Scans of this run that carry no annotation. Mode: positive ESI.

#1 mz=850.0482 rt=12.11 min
MZ = { 315.280,551.508,575.501,590.300,618.506,768.058,788.500,808.000,808.999,810.027 };
rel = { 10.0,10.9,22.6,11.4,11.8,9.1,9.6,100.0,24.8,9.1 };

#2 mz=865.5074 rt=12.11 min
MZ = { 198.975,277.093,322.071,583.237,608.573,695.457,739.427,794.494,862.627,865.510 };
rel = { 6.8,6.7,6.5,7.2,5.6,9.3,7.1,6.8,6.9,100.0 };

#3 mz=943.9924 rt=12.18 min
MZ = { 300.287,472.404,619.182,646.611,664.629,682.626,683.640,684.640,820.183,943.995 };
rel = { 18.4,16.5,15.3,16.3,16.8,100.0,62.8,18.4,19.3,83.6 };

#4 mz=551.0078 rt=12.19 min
MZ = { 319.980,395.470,441.463,442.961,454.972,471.982,479.467,528.001,538.504,545.952 };
rel = { 54.3,44.8,69.4,65.1,47.6,90.1,49.2,52.0,49.6,100.0 };

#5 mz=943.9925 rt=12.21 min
MZ = { 222.941,390.916,442.476,487.677,529.176,597.157,682.640,684.660,921.994,943.991 };
rel = { 5.8,5.7,6.7,6.6,6.7,8.2,34.8,6.4,7.5,100.0 };

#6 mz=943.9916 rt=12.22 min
MZ = { 254.865,363.919,424.472,621.011,646.275,680.670,682.632,683.635,688.629,943.994 };
rel = { 5.1,7.1,4.6,6.4,4.7,6.4,14.0,4.5,4.3,100.0 };

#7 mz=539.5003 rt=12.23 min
MZ = { 377.467,386.093,386.476,404.931,424.489,433.483,442.478,471.734,480.107,523.768 };
rel = { 100.0,37.1,69.8,44.7,41.8,40.0,54.9,37.1,39.6,40.4 };

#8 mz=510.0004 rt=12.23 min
MZ = { 214.915,268.903,284.965,396.482,424.473,433.480,434.494,451.482,470.956,480.486 };
rel = { 98.1,46.3,45.8,47.7,100.0,57.0,76.2,58.4,45.3,46.3 };

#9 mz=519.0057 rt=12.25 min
MZ = { 232.925,368.977,376.464,395.479,404.492,419.791,420.231,424.473,442.485,442.978 };
rel = { 33.8,52.1,31.2,75.5,38.8,27.9,29.1,100.0,94.8,31.4 };

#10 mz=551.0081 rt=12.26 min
MZ = { 184.949,210.056,321.923,377.455,424.471,424.972,448.212,453.964,454.474,545.974 };
rel = { 44.0,44.4,46.1,44.8,77.6,49.8,49.4,44.8,71.4,100.0 };

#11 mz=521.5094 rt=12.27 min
MZ = { 282.970,386.475,386.979,398.721,404.488,424.472,442.486,451.488,480.463,507.501 };
rel = { 23.4,74.1,37.4,25.7,29.6,100.0,45.9,68.1,25.0,23.8 };

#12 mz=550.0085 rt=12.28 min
MZ = { 229.971,370.268,385.446,416.973,423.290,423.458,424.488,451.483,480.486,545.958 };
rel = { 51.4,50.5,53.8,59.0,51.9,65.2,51.0,51.4,55.7,100.0 };

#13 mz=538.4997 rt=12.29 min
MZ = { 386.478,391.739,405.069,415.027,433.482,434.303,446.248,451.491,480.267,507.501 };
rel = { 100.0,45.7,46.5,46.5,66.1,43.7,44.5,59.2,48.6,46.9 };

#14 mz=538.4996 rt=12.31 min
MZ = { 338.016,345.836,348.969,386.477,419.181,424.489,442.482,451.489,480.476,498.498 };
rel = { 53.6,61.6,53.1,58.8,56.4,100.0,86.3,94.3,53.1,80.6 };

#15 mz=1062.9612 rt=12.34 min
MZ = { 897.985,921.991,977.945,978.977,995.960,1005.973,1021.928,1022.899,1039.944,1040.937 };
rel = { 18.1,23.3,45.8,24.0,62.7,16.9,100.0,18.8,77.7,24.0 };

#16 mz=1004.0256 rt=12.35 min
MZ = { 279.959,319.965,456.301,545.519,748.601,761.083,788.466,826.519,943.991,944.996 };
rel = { 11.9,14.4,14.7,13.5,11.9,15.0,12.6,15.0,100.0,36.6 };

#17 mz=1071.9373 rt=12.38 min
MZ = { 1011.912,1012.904,1013.917,1014.912,1029.920,1030.905,1031.911,1031.952,1047.924,1050.923 };
rel = { 100.0,28.2,29.6,18.7,59.0,29.2,27.5,28.2,65.9,21.3 };

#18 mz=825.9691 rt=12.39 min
MZ = { 255.215,405.038,545.637,634.766,657.863,667.601,822.023,823.028,824.006,825.970 };
rel = { 6.1,6.4,6.0,7.6,6.2,8.5,7.7,12.1,5.9,100.0 };

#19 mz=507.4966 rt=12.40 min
MZ = { 314.862,321.966,393.716,395.482,424.496,433.476,435.224,442.477,458.215,498.479 };
rel = { 28.4,31.9,28.7,100.0,35.8,43.3,28.7,55.8,34.9,30.7 };

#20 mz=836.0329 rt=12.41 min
MZ = { 267.010,322.986,622.646,658.350,676.320,678.949,808.011,808.983,809.040,836.025 };
rel = { 14.1,19.4,14.4,24.4,18.3,14.2,100.0,20.5,18.1,63.0 };

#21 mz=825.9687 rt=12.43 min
MZ = { 248.904,273.945,480.960,588.640,593.413,658.696,822.019,822.052,823.028,825.964 };
rel = { 5.9,6.3,6.1,5.2,6.4,7.3,9.5,6.6,10.4,100.0 };

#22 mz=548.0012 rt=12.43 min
MZ = { 327.934,362.978,376.310,385.736,393.258,431.494,436.460,463.008,509.974,537.027 };
rel = { 66.7,53.1,54.8,96.0,57.1,100.0,72.3,56.5,65.0,78.0 };

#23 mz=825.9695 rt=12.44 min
MZ = { 328.364,388.135,515.732,540.811,666.686,698.573,737.934,822.038,823.028,825.963 };
rel = { 5.7,7.1,8.5,5.5,5.3,5.8,5.3,15.7,9.9,100.0 };

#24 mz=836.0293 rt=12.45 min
MZ = { 214.990,303.050,487.789,513.798,555.697,558.745,567.286,688.034,808.011,836.031 };
rel = { 12.8,18.9,18.2,13.5,11.9,16.1,15.1,13.5,88.8,100.0 };

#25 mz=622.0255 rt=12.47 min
MZ = { 225.943,354.960,374.753,396.897,416.256,436.837,476.999,540.011,593.999,622.030 };
rel = { 17.9,25.9,17.4,16.7,17.2,17.4,25.8,34.0,15.5,100.0 };

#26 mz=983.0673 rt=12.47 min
MZ = { 463.936,504.548,596.442,632.599,795.739,922.009,923.017,943.982,944.014,950.917 };
rel = { 11.3,11.0,13.5,12.0,15.4,100.0,27.7,12.3,12.3,10.7 };

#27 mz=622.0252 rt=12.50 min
MZ = { 212.847,235.054,394.853,423.803,427.996,462.954,507.847,540.001,558.224,622.033 };
rel = { 15.3,22.7,14.4,14.7,17.4,16.9,17.4,23.1,16.2,100.0 };

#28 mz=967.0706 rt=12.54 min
MZ = { 355.912,377.439,444.923,691.970,789.985,794.841,807.959,820.758,868.997,922.011 };
rel = { 14.4,12.1,10.8,10.9,13.8,12.4,12.4,10.9,13.6,100.0 };

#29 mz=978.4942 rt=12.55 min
MZ = { 460.795,473.781,505.496,536.499,789.974,922.007,950.477,951.642,967.493,967.984 };
rel = { 14.4,14.5,12.3,11.4,15.1,100.0,12.4,11.5,11.5,11.4 };

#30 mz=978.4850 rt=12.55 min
MZ = { 455.831,480.473,712.810,851.331,902.302,922.008,923.008,923.744,948.998,951.461 };
rel = { 14.8,14.1,16.7,14.4,14.1,100.0,19.7,14.7,12.5,13.7 };

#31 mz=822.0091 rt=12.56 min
MZ = { 377.043,554.218,576.365,576.772,606.852,618.754,640.923,680.740,711.907,822.015 };
rel = { 12.6,14.4,17.7,10.6,11.2,11.2,12.8,13.5,11.0,100.0 };

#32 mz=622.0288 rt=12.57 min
MZ = { 320.827,333.947,356.212,362.118,411.226,414.975,476.011,498.510,553.099,622.028 };
rel = { 10.9,12.2,12.8,10.9,9.9,11.4,12.2,16.3,11.8,100.0 };

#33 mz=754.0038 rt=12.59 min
MZ = { 181.139,475.000,537.783,559.937,592.808,655.967,672.595,711.969,712.980,714.956 };
rel = { 18.5,13.4,21.9,15.1,13.7,19.3,16.4,100.0,24.1,14.6 };

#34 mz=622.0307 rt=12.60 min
MZ = { 287.944,334.404,338.915,361.805,454.943,464.688,540.999,548.005,554.655,622.028 };
rel = { 13.3,15.5,18.3,15.5,12.5,12.6,15.0,17.0,12.8,100.0 };

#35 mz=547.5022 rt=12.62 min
MZ = { 332.932,384.456,397.967,453.945,461.152,488.299,504.825,509.002,523.952,530.086 };
rel = { 48.3,60.5,100.0,70.1,55.1,53.8,82.3,72.8,70.8,57.8 };

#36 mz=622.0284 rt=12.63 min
MZ = { 270.084,379.832,389.357,415.970,424.478,433.977,448.298,457.465,540.007,622.027 };
rel = { 10.4,8.1,11.3,9.1,10.9,9.3,7.7,8.7,19.6,100.0 };

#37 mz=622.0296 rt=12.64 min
MZ = { 196.994,264.888,319.194,331.954,418.911,434.779,475.987,546.418,557.996,622.026 };
rel = { 18.9,13.9,15.6,13.7,11.4,14.7,14.0,16.5,13.3,100.0 };

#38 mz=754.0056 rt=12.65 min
MZ = { 352.939,516.747,552.093,565.943,575.905,579.929,581.926,711.961,712.950,713.952 };
rel = { 16.9,16.5,15.3,18.8,16.7,16.5,15.3,100.0,27.4,32.4 };

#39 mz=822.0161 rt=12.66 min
MZ = { 354.801,388.846,452.859,518.607,550.779,557.978,588.188,590.458,649.706,822.020 };
rel = { 15.1,13.9,12.4,13.8,16.3,16.7,12.7,18.5,11.5,100.0 };

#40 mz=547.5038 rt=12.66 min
MZ = { 277.010,283.858,358.849,367.946,410.917,412.489,421.485,448.075,453.952,485.790 };
rel = { 64.8,72.1,60.4,94.6,82.9,100.0,95.5,60.4,59.5,70.3 };

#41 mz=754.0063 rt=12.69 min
MZ = { 225.088,456.917,482.852,488.814,514.924,537.885,618.853,711.956,712.974,713.956 };
rel = { 11.4,9.5,17.5,8.4,9.8,8.4,11.0,100.0,10.6,40.6 };

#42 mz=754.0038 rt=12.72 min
MZ = { 425.100,463.976,508.823,548.171,579.939,590.898,616.760,711.961,712.956,713.944 };
rel = { 16.4,10.2,13.6,13.1,25.6,11.1,10.9,100.0,22.4,35.7 };

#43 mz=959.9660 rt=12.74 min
MZ = { 359.860,367.877,392.056,402.069,424.468,442.489,461.973,511.857,628.741,957.982 };
rel = { 9.7,8.6,9.2,14.0,9.6,20.0,10.2,12.8,9.9,100.0 };

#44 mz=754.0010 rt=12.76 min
MZ = { 375.912,453.796,555.121,580.855,581.098,597.949,599.944,711.958,712.950,713.940 };
rel = { 11.7,12.7,11.7,13.3,16.6,14.0,15.0,100.0,12.6,28.7 };

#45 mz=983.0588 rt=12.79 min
MZ = { 440.900,651.909,684.801,696.894,790.043,922.011,923.000,923.073,924.011,943.995 };
rel = { 11.7,9.2,12.8,10.2,9.4,100.0,21.4,11.3,15.7,10.7 };

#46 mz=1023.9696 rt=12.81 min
MZ = { 237.103,336.908,498.896,710.758,712.323,922.010,923.005,999.680,1005.941,1006.976 };
rel = { 19.3,18.5,17.4,21.0,15.1,100.0,22.1,17.6,19.1,30.6 };

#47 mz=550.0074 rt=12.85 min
MZ = { 175.029,189.013,237.032,280.967,380.940,454.721,467.149,470.867,541.474,545.959 };
rel = { 87.0,80.0,90.0,100.0,96.0,80.0,77.0,90.0,77.0,78.0 };

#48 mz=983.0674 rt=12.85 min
MZ = { 407.024,412.830,440.846,447.878,626.605,712.659,871.776,922.016,923.018,943.967 };
rel = { 10.6,10.9,14.6,13.3,10.1,13.0,10.7,100.0,30.9,18.7 };

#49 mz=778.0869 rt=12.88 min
MZ = { 371.894,427.866,473.215,494.762,508.995,570.822,616.764,693.993,695.395,772.903 };
rel = { 15.1,10.8,13.6,10.4,11.0,18.3,12.7,100.0,10.4,15.3 };

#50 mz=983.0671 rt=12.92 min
MZ = { 664.273,764.798,803.945,814.621,862.799,922.009,923.008,943.985,945.012,980.016 };
rel = { 6.4,8.5,7.4,7.4,6.0,100.0,19.4,24.6,7.5,6.0 };

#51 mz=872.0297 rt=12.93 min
MZ = { 396.911,403.962,599.860,648.708,649.228,660.911,749.515,829.983,830.980,872.025 };
rel = { 18.2,12.9,11.9,14.3,21.8,12.9,17.0,100.0,25.1,29.9 };

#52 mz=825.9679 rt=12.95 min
MZ = { 566.930,582.925,597.971,607.966,632.571,664.653,693.953,821.997,823.037,825.971 };
rel = { 3.0,3.2,3.3,3.6,3.2,3.0,4.4,3.4,4.5,100.0 };

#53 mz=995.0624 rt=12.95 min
MZ = { 390.734,399.343,534.023,645.621,736.707,842.908,921.284,922.013,923.007,941.004 };
rel = { 10.7,8.9,11.8,8.0,9.1,7.4,8.9,100.0,11.3,8.4 };

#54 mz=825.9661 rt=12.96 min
MZ = { 291.188,350.789,440.430,452.006,471.918,500.944,621.851,671.755,769.216,825.963 };
rel = { 4.8,4.6,5.4,4.4,4.2,4.8,4.2,4.3,5.0,100.0 };

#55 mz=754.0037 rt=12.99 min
MZ = { 174.965,265.939,316.839,415.970,421.945,565.161,711.955,713.941,714.967,742.587 };
rel = { 13.3,11.1,10.8,13.1,11.5,10.6,100.0,15.7,10.0,11.5 };

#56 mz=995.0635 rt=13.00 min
MZ = { 424.473,537.532,539.372,565.314,615.954,655.918,733.799,875.433,922.015,923.019 };
rel = { 13.0,13.3,12.0,9.8,9.1,13.0,13.6,11.3,100.0,30.9 };

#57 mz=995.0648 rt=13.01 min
MZ = { 366.881,404.484,420.930,450.752,793.149,810.504,922.016,923.026,925.000,943.941 };
rel = { 14.3,12.5,14.0,12.8,12.4,14.0,100.0,38.5,12.4,10.0 };

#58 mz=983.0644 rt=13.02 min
MZ = { 341.973,424.989,523.139,526.505,829.968,922.012,922.989,923.037,927.566,944.009 };
rel = { 8.1,6.5,6.9,7.9,5.6,100.0,11.3,16.6,5.3,8.3 };

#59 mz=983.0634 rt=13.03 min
MZ = { 299.064,385.166,519.819,602.918,637.859,684.809,922.024,923.006,943.991,944.880 };
rel = { 10.8,11.9,14.3,10.6,10.2,11.9,100.0,32.7,41.5,10.8 };

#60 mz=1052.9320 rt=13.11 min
MZ = { 372.939,459.443,922.020,923.017,1005.959,1011.906,1013.904,1029.903,1029.958,1050.031 };
rel = { 20.1,23.3,100.0,52.1,41.0,39.6,29.8,18.7,18.3,21.9 };

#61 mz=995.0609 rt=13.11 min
MZ = { 415.318,449.860,478.906,550.037,785.307,790.692,847.076,848.664,922.012,923.030 };
rel = { 10.1,13.2,9.9,9.6,7.8,8.5,8.0,8.4,100.0,9.1 };

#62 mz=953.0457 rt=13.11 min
MZ = { 382.411,386.983,424.972,528.738,589.965,595.457,682.761,740.778,791.642,922.009 };
rel = { 16.3,13.8,10.4,11.8,10.6,13.1,11.5,10.2,9.9,100.0 };

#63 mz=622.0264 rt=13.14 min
MZ = { 318.897,362.835,449.697,476.139,477.981,526.865,540.007,558.012,565.508,622.027 };
rel = { 8.9,9.0,9.3,6.6,7.1,10.9,21.6,6.8,5.9,100.0 };

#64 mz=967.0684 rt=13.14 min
MZ = { 436.897,443.886,468.860,474.935,524.896,701.730,774.259,841.734,922.015,922.993 };
rel = { 14.2,15.4,10.5,11.8,12.3,12.5,11.8,14.2,100.0,12.8 };

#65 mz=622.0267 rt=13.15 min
MZ = { 297.057,414.931,446.806,458.088,475.044,483.352,489.977,540.008,547.895,622.027 };
rel = { 5.7,8.5,7.3,5.7,6.5,7.0,6.0,17.8,7.1,100.0 };

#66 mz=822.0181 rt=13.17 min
MZ = { 352.853,472.912,503.053,547.839,569.797,597.704,614.826,636.703,662.080,822.021 };
rel = { 16.3,16.0,16.3,23.4,16.3,16.0,17.4,18.7,16.5,100.0 };

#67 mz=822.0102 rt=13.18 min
MZ = { 528.278,544.054,554.824,603.874,650.613,693.970,699.024,717.763,789.963,822.010 };
rel = { 15.1,10.6,13.7,13.7,12.0,11.7,11.1,16.7,12.8,100.0 };

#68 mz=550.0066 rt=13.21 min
MZ = { 214.929,285.007,297.930,320.975,342.910,387.054,413.869,541.844,545.940,547.071 };
rel = { 79.8,78.9,91.4,100.0,69.2,66.4,73.1,55.8,69.2,61.5 };

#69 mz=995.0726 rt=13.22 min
MZ = { 424.003,433.489,765.595,838.637,850.202,900.808,921.945,922.010,923.012,944.000 };
rel = { 5.7,9.1,10.4,9.5,7.6,5.5,9.7,100.0,17.2,5.7 };

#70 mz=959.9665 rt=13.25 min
MZ = { 287.936,361.315,366.722,410.847,635.672,684.610,696.694,785.735,814.651,957.990 };
rel = { 16.4,19.0,14.5,14.6,10.5,14.2,12.2,8.4,10.3,100.0 };

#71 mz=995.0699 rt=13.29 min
MZ = { 261.114,553.946,583.876,666.882,708.859,718.463,840.637,922.000,923.037,924.024 };
rel = { 8.3,9.2,8.3,8.1,9.3,13.9,8.2,100.0,17.4,8.2 };

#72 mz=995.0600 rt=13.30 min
MZ = { 409.942,418.852,531.508,677.988,688.654,854.961,922.016,923.008,923.050,924.024 };
rel = { 9.5,7.0,6.6,8.1,8.2,9.8,100.0,10.7,10.8,7.3 };

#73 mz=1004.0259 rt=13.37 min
MZ = { 320.867,371.381,416.062,421.853,474.820,704.618,774.697,943.987,944.986,946.016 };
rel = { 10.3,6.6,7.0,6.6,7.4,9.0,8.0,100.0,11.2,9.3 };

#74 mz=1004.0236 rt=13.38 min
MZ = { 344.958,497.393,498.489,543.497,706.635,799.876,847.982,922.013,943.997,944.992 };
rel = { 6.2,8.5,8.7,8.3,6.8,7.8,6.4,14.6,100.0,16.2 };

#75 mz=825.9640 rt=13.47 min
MZ = { 386.021,512.980,518.808,521.698,599.832,631.982,694.983,704.904,822.017,825.973 };
rel = { 3.5,4.2,3.6,3.7,3.9,6.6,5.9,3.8,8.7,100.0 };

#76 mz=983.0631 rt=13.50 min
MZ = { 527.797,562.697,674.568,692.670,764.773,812.743,836.846,922.007,923.014,943.994 };
rel = { 8.6,9.5,8.6,9.1,9.4,12.9,9.2,100.0,23.6,25.4 };

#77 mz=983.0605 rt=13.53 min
MZ = { 413.463,585.982,645.608,680.893,808.794,922.006,922.426,923.021,923.994,944.002 };
rel = { 8.3,8.5,8.0,11.5,8.1,100.0,9.6,14.8,8.5,19.5 };

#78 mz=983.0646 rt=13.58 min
MZ = { 250.040,385.093,409.941,503.885,610.796,740.834,759.660,922.015,923.012,944.010 };
rel = { 10.6,9.1,11.7,8.1,10.7,10.2,10.6,100.0,21.8,16.7 };

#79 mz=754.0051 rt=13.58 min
MZ = { 299.076,493.967,519.348,523.411,540.872,542.955,583.311,711.959,712.972,713.963 };
rel = { 15.6,8.2,11.6,14.6,7.5,7.9,7.4,100.0,8.9,19.6 };

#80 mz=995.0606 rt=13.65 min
MZ = { 498.497,688.814,745.975,753.912,829.005,922.016,923.005,923.046,924.042,959.089 };
rel = { 16.1,15.1,18.3,21.2,14.7,100.0,29.9,31.0,15.3,14.9 };

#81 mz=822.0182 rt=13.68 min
MZ = { 242.943,309.999,471.835,530.984,572.252,590.934,599.839,603.699,608.745,822.018 };
rel = { 9.8,25.0,11.2,11.7,13.8,7.9,8.9,13.1,11.0,100.0 };

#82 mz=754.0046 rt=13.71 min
MZ = { 207.036,260.970,482.919,483.370,533.177,579.930,606.054,711.954,712.961,713.969 };
rel = { 9.3,8.6,14.8,9.6,10.0,9.4,8.3,100.0,18.1,26.1 };

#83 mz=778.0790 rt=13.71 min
MZ = { 300.089,412.844,422.918,535.872,553.007,591.485,597.670,693.997,717.184,734.968 };
rel = { 17.6,10.4,13.1,11.9,10.1,19.6,11.7,100.0,17.8,17.6 };

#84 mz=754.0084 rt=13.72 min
MZ = { 411.894,443.853,524.906,577.175,593.926,603.652,634.245,711.954,712.960,713.940 };
rel = { 12.5,11.4,10.8,9.5,9.5,9.5,12.4,100.0,23.2,14.1 };

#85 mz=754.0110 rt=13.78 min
MZ = { 305.160,465.893,501.092,506.064,533.915,570.747,600.908,609.590,711.954,713.953 };
rel = { 12.5,10.9,11.1,12.7,13.7,13.6,13.4,11.7,100.0,37.2 };

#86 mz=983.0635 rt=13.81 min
MZ = { 359.019,511.368,525.506,694.094,733.659,852.652,922.008,923.015,924.004,943.980 };
rel = { 12.8,13.4,11.0,9.8,9.8,12.0,100.0,39.8,11.1,47.8 };

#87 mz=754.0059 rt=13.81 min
MZ = { 343.421,397.010,418.737,433.431,561.792,688.115,711.963,712.960,713.967,719.122 };
rel = { 13.2,10.9,12.2,16.4,10.7,10.5,100.0,17.3,18.4,13.2 };

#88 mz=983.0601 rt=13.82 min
MZ = { 363.930,370.047,401.899,578.845,724.737,919.989,922.009,922.164,923.005,944.000 };
rel = { 14.2,10.2,10.1,11.4,10.1,13.4,100.0,13.3,20.3,10.3 };

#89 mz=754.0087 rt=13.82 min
MZ = { 245.956,375.846,387.063,579.931,673.887,708.017,711.949,712.028,712.955,713.955 };
rel = { 13.4,12.1,12.1,16.3,14.8,17.0,100.0,15.6,29.4,18.0 };

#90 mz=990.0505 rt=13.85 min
MZ = { 425.102,437.982,582.803,746.450,755.973,782.917,795.340,902.610,922.011,948.997 };
rel = { 14.6,29.3,18.3,10.1,11.2,12.7,14.6,13.3,100.0,17.9 };

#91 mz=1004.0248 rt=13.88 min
MZ = { 421.370,426.918,427.308,480.487,678.748,734.840,922.000,943.991,944.975,945.990 };
rel = { 14.1,7.8,7.7,7.0,8.6,6.3,17.1,100.0,12.5,7.6 };

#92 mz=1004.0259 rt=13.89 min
MZ = { 421.055,462.881,796.788,822.893,858.786,902.000,922.010,943.998,944.190,945.003 };
rel = { 8.0,6.9,7.6,6.2,6.7,8.0,26.0,100.0,6.9,16.4 };

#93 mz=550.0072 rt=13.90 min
MZ = { 314.972,354.904,363.150,393.052,413.181,433.490,442.823,451.498,461.153,523.978 };
rel = { 88.7,59.1,91.3,74.8,48.7,74.8,68.7,100.0,79.2,57.4 };

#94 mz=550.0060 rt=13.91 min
MZ = { 294.082,365.876,389.829,389.924,415.258,422.012,424.490,442.479,483.055,512.832 };
rel = { 77.2,63.4,44.6,60.4,46.5,27.7,100.0,97.0,39.6,53.5 };

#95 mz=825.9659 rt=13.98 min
MZ = { 245.916,338.022,345.054,501.607,548.552,567.918,574.391,693.905,823.015,825.967 };
rel = { 4.1,4.2,4.7,4.0,3.9,3.9,5.4,4.4,5.4,100.0 };

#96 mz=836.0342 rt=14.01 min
MZ = { 209.065,274.002,445.876,635.967,714.922,728.779,804.774,807.999,809.000,836.024 };
rel = { 8.0,8.6,8.6,11.1,9.6,12.0,8.1,100.0,19.6,52.3 };

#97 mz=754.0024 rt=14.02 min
MZ = { 229.066,302.946,335.907,373.956,586.740,630.994,708.921,711.955,713.949,713.983 };
rel = { 12.1,14.9,15.0,12.9,13.8,15.6,11.7,100.0,15.7,15.4 };

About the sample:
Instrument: maXis
Run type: blank
Method: C18 reversed phase, ESI, maXis Q-TOF
Title: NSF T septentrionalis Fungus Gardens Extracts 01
